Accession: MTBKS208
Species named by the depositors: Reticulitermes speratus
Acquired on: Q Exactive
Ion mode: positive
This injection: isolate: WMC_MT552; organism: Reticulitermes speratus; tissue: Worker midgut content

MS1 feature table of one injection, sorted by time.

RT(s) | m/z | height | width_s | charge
2357 | 696.4383 | 3.5e4 | 262 | -
2357 | 700.6455 | 2.6e4 | 10 | -
2357 | 828.5160 | 2.5e4 | 140 | -
2359 | 854.6659 | 3.1e4 | 25 | -
2359 | 681.2534 | 2.1e4 | 40 | -
2361 | 799.5857 | 6.1e4 | 42 | -
2361 | 786.5718 | 4.8e4 | 23 | -
2362 | 770.5999 | 2.2e4 | 23 | -
2364 | 274.8732 | 2.9e4 | 79 | -
2366 | 767.5386 | 2.1e4 | 7 | -
2369 | 800.5888 | 3.8e4 | 42 | -
2369 | 638.6087 | 3.4e4 | 7 | -
2369 | 608.5982 | 3.3e4 | 13 | -
2369 | 255.2317 | 2.5e4 | 81 | -
2371 | 596.5978 | 3.5e4 | 11 | -
2373 | 336.8436 | 2.7e4 | 126 | -
2375 | 220.9346 | 7.0e4 | 458 | -
2375 | 236.9085 | 5.5e4 | 356 | -
2375 | 776.6409 | 3.4e4 | 12 | -
2375 | 277.9100 | 2.2e4 | 94 | -
2376 | 631.5280 | 1.2e5 | 11 | 1
2376 | 598.5411 | 6.5e4 | 9 | -
2376 | 619.4705 | 5.2e4 | 9 | -
2376 | 621.4883 | 4.8e4 | 7 | -
2376 | 230.2478 | 2.2e4 | 63 | -
2378 | 631.5545 | 3.9e4 | 9 | -
2378 | 615.5795 | 2.5e4 | 9 | -
2378 | 273.0620 | 2.4e4 | 129 | -
2378 | 591.5341 | 2.3e4 | 7 | -
2378 | 465.3342 | 2.2e4 | 52 | -
2378 | 825.6007 | 2.1e4 | 26 | -
2380 | 772.6664 | 5.3e4 | 32 | 1
2380 | 266.9380 | 2.2e4 | 56 | -
2382 | 664.5885 | 1.0e5 | 17 | -
2382 | 653.5913 | 7.4e4 | 15 | 1
2382 | 685.5174 | 6.4e4 | 17 | 1
2382 | 673.5170 | 5.4e4 | 19 | 1
2382 | 917.6433 | 4.8e4 | 10 | 1
2382 | 640.5516 | 3.4e4 | 16 | -
2382 | 861.6765 | 3.2e4 | 8 | -
2382 | 243.0427 | 2.3e4 | 31 | -
2384 | 533.4909 | 3.3e4 | 8 | -
2384 | 657.5438 | 2.7e4 | 14 | -
2386 | 549.4654 | 2.8e4 | 10 | -
2386 | 297.0824 | 2.6e4 | 61 | -
2388 | 793.5966 | 4.3e4 | 26 | -
2388 | 678.6041 | 4.3e4 | 9 | -
2390 | 579.4779 | 5.5e4 | 13 | -
2390 | 372.8831 | 3.1e4 | 185 | -
2390 | 388.8573 | 2.8e4 | 104 | -
2390 | 428.3819 | 2.3e4 | 50 | -
2392 | 786.6014 | 1.2e5 | 15 | -
2392 | 304.8957 | 9.6e4 | 394 | -
2392 | 628.5514 | 8.7e4 | 13 | 1
2392 | 310.8407 | 2.9e4 | 112 | -
2392 | 241.1223 | 2.3e4 | 193 | -
2392 | 280.9344 | 2.2e4 | 42 | -
2394 | 687.4964 | 1.3e5 | 21 | -
2394 | 745.5959 | 8.2e4 | 29 | 1
2394 | 805.5962 | 6.5e4 | 21 | -
2394 | 304.2663 | 6.3e4 | 75 | -
2394 | 316.0016 | 5.6e4 | 204 | -
2394 | 379.2489 | 4.0e4 | 31 | -
2394 | 851.6158 | 3.7e4 | 15 | -
2394 | 515.1790 | 3.7e4 | 9 | -
2394 | 342.9624 | 3.6e4 | 13 | -
2394 | 302.9337 | 2.8e4 | 64 | -
2394 | 330.9767 | 2.5e4 | 90 | -
2394 | 274.9751 | 2.2e4 | 87 | -
2395 | 758.6066 | 8.4e4 | 10 | 1
2395 | 602.5181 | 6.4e4 | 8 | -
2395 | 830.6902 | 5.8e4 | 13 | -
2395 | 619.5281 | 3.8e4 | 10 | -
2395 | 574.9033 | 3.6e4 | 31 | -
2395 | 571.9050 | 3.5e4 | 23 | -
2395 | 235.1904 | 3.1e4 | 42 | -
2395 | 249.1546 | 2.7e4 | 129 | -
2395 | 408.0511 | 2.5e4 | 59 | -
2395 | 318.1912 | 2.2e4 | 17 | -
2397 | 577.5189 | 4.3e4 | 23 | -
2397 | 539.1640 | 3.8e4 | 58 | -
2397 | 833.5812 | 3.4e4 | 25 | -
2397 | 318.2274 | 2.6e4 | 56 | -
2397 | 533.8429 | 2.2e4 | 40 | -
2397 | 321.8860 | 2.2e4 | 41 | -
2400 | 467.3733 | 1.1e5 | 21 | 1
2400 | 614.5719 | 9.6e4 | 10 | -
2400 | 295.0035 | 6.8e4 | 562 | -
2400 | 804.6725 | 3.2e4 | 46 | -
2400 | 270.0679 | 2.7e4 | 38 | -
2400 | 566.5702 | 2.4e4 | 54 | -
2400 | 344.0344 | 2.3e4 | 45 | -
2400 | 251.0002 | 2.3e4 | 59 | -
2400 | 281.2475 | 2.3e4 | 14 | -
2401 | 784.6669 | 1.3e5 | 21 | 1
2401 | 808.7035 | 1.2e5 | 19 | 1
2401 | 659.5222 | 1.0e5 | 8 | -
2401 | 791.6744 | 5.4e4 | 12 | -
2401 | 285.9690 | 4.5e4 | 98 | -
2401 | 641.5066 | 3.7e4 | 10 | -
2401 | 800.6369 | 3.5e4 | 24 | -
2401 | 222.1125 | 2.5e4 | 54 | -
2403 | 688.4995 | 5.9e4 | 21 | -
2403 | 806.5987 | 5.2e4 | 10 | -
2403 | 242.9254 | 4.3e4 | 298 | -
2403 | 690.6043 | 3.8e4 | 10 | -
2403 | 322.8682 | 3.5e4 | 144 | -
2403 | 626.5156 | 2.9e4 | 12 | -
2403 | 711.5341 | 2.9e4 | 14 | -
2403 | 465.3344 | 2.8e4 | 69 | -
2403 | 335.2215 | 2.7e4 | 29 | -
2403 | 266.9380 | 2.7e4 | 106 | -
2403 | 237.1638 | 2.6e4 | 87 | -
2403 | 357.9273 | 2.4e4 | 29 | -
2405 | 327.9042 | 3.9e4 | 384 | -
2405 | 367.3359 | 3.5e4 | 10 | -
2405 | 267.1591 | 2.5e4 | 31 | -
2407 | 817.6919 | 4.6e4 | 12 | -
2407 | 815.6400 | 3.2e4 | 21 | -
2407 | 270.8550 | 2.3e4 | 133 | -
2409 | 834.7191 | 1.3e5 | 12 | 1
2409 | 820.7029 | 1.1e5 | 20 | 1
2409 | 760.6211 | 5.9e4 | 12 | -
2409 | 792.5952 | 5.2e4 | 15 | -
2409 | 792.7486 | 4.9e4 | 10 | -
2409 | 859.5981 | 3.8e4 | 18 | 1
2409 | 757.6358 | 3.7e4 | 29 | -
2409 | 339.1314 | 3.0e4 | 201 | -
2409 | 775.6449 | 2.7e4 | 25 | -
2409 | 224.9562 | 2.3e4 | 99 | -
2409 | 273.0620 | 2.2e4 | 111 | -
2411 | 831.6117 | 9.2e4 | 21 | 1
2411 | 288.9221 | 6.2e4 | 143 | -
2411 | 603.5352 | 4.3e4 | 17 | -
2411 | 704.5830 | 3.9e4 | 10 | -
2411 | 307.2559 | 2.2e4 | 33 | -
2411 | 254.2114 | 2.2e4 | 30 | -
2413 | 663.4541 | 2.3e4 | 80 | -
2413 | 465.1447 | 2.2e4 | 21 | -
2415 | 318.9075 | 3.6e4 | 64 | -
2415 | 738.6254 | 3.4e4 | 17 | -
2415 | 254.8810 | 2.8e4 | 269 | -
2417 | 619.5275 | 1.1e5 | 12 | 1
2417 | 754.6561 | 7.5e4 | 29 | -
2419 | 579.5342 | 3.5e4 | 10 | -
2419 | 775.5854 | 3.2e4 | 25 | 1
2419 | 304.2716 | 2.1e4 | 14 | -
2421 | 716.5823 | 2.9e4 | 8 | -
2421 | 304.3052 | 2.2e4 | 41 | -
2423 | 755.6597 | 3.7e4 | 25 | 1
2423 | 813.7013 | 2.7e4 | 23 | -
2423 | 338.8422 | 2.4e4 | 158 | -
2425 | 692.6556 | 3.8e4 | 11 | -
2427 | 341.3046 | 1.1e5 | 11 | 1
2427 | 707.5127 | 9.0e4 | 9 | 1
2427 | 623.5607 | 6.6e4 | 11 | 1
2427 | 729.5046 | 6.6e4 | 9 | 1
2427 | 668.6181 | 6.4e4 | 11 | 1
2427 | 713.5313 | 5.8e4 | 7 | -
2427 | 433.2145 | 2.7e4 | 126 | -
2427 | 839.6163 | 2.7e4 | 22 | -
2427 | 706.5983 | 2.6e4 | 7 | -
2427 | 719.4763 | 2.5e4 | 7 | -
2427 | 736.5304 | 2.4e4 | 9 | -
2427 | 789.6219 | 2.1e4 | 11 | -
2428 | 818.6879 | 6.8e4 | 21 | 1
2428 | 785.6275 | 5.8e4 | 23 | 1
2428 | 671.5588 | 5.2e4 | 15 | -
2428 | 840.7277 | 3.4e4 | 22 | 1
2428 | 705.5246 | 3.1e4 | 7 | -
2428 | 861.6589 | 2.8e4 | 19 | -
2430 | 643.5066 | 5.0e4 | 8 | -
2430 | 622.5772 | 4.6e4 | 8 | 1
2430 | 688.5362 | 4.1e4 | 17 | -
2430 | 228.9786 | 3.9e4 | 242 | -
2430 | 828.7603 | 3.8e4 | 30 | 1
2430 | 668.5826 | 3.7e4 | 14 | -
2430 | 431.2384 | 2.5e4 | 65 | -
2434 | 648.5926 | 3.2e4 | 8 | -
2435 | 622.6134 | 2.8e4 | 13 | -
2435 | 636.6079 | 2.6e4 | 8 | -
2437 | 810.6818 | 8.5e4 | 8 | -
2438 | 864.7293 | 3.8e4 | 39 | 1
2438 | 684.6516 | 3.3e4 | 10 | -
2438 | 579.4776 | 2.2e4 | 10 | -
2443 | 738.6603 | 2.7e4 | 13 | -
2445 | 645.5219 | 1.3e5 | 9 | 1
2445 | 629.5489 | 9.2e4 | 9 | 1
2445 | 457.2718 | 8.2e4 | 8 | -
2445 | 649.5173 | 3.1e4 | 16 | 1
2445 | 297.2424 | 2.7e4 | 15 | -
2445 | 838.7129 | 2.7e4 | 51 | -
2446 | 607.5663 | 5.9e4 | 9 | 1
2446 | 827.6166 | 5.3e4 | 30 | -
2446 | 628.5880 | 3.1e4 | 13 | 1
2448 | 766.6562 | 4.7e4 | 30 | -
2451 | 848.5936 | 4.6e4 | 14 | -
2451 | 870.5756 | 2.4e4 | 9 | -
2453 | 768.6145 | 6.7e4 | 9 | 1
2453 | 832.6202 | 4.5e4 | 15 | 1
